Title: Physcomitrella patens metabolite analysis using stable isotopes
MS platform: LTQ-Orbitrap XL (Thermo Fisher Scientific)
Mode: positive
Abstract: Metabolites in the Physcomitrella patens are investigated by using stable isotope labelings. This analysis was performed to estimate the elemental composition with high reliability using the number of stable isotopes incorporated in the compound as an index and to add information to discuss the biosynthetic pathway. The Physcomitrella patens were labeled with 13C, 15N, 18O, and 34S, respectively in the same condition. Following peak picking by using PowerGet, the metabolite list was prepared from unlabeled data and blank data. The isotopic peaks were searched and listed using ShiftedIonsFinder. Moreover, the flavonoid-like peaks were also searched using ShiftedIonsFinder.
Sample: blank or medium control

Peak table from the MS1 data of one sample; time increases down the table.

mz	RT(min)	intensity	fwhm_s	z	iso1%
358.368	42.51	4.5e4	16	1	18
385.379	42.56	5.9e4	13	1	28
374.363	42.64	2.5e4	11	-	-
440.410	42.73	3.7e4	11	1	28
737.519	42.73	3.3e4	66	-	-
404.319	43.00	5.2e4	320	1	24
326.378	43.04	6.8e4	13	1	27
781.546	43.04	2.0e4	72	1	38
540.426	43.53	3.8e4	11	1	29
431.330	43.61	2.5e4	58	-	-
414.228	44.18	2.0e4	12	-	-
200.201	44.26	1.2e5	12	1	15
577.413	44.30	8.5e4	39	1	39
487.298	44.30	4.6e4	37	1	31
605.445	44.30	2.4e4	44	1	37
532.355	44.34	1.3e6	39	1	33
560.387	44.42	5.7e4	39	1	37
504.323	44.42	2.6e4	42	-	-
463.131	44.46	7.2e4	704	-	-
223.988	44.58	2.5e4	714	-	-
357.278	44.66	6.6e4	25	1	17
445.120	44.83	2.4e4	442	1	31
468.441	45.09	7.2e4	10	1	28
518.405	45.09	4.2e4	65	1	32
361.306	45.40	2.6e4	16	1	22
341.316	45.45	1.9e4	31	-	-
312.230	45.58	1.0e5	13	1	13
267.172	45.58	9.6e4	13	1	12
340.261	45.58	2.3e4	13	-	-
342.300	45.62	3.5e4	26	1	22
622.427	45.75	1.9e4	10	-	-
434.384	45.88	2.0e4	70	1	26
584.204	45.92	1.1e5	538	1	25
316.285	45.92	2.5e4	13	-	-
568.457	45.97	8.9e4	10	1	34
427.390	46.06	3.3e4	13	1	23
644.474	46.23	2.9e4	89	1	40
583.208	46.53	2.1e5	488	-	-
574.432	47.23	1.9e4	67	1	30
702.515	47.27	4.2e4	47	1	45
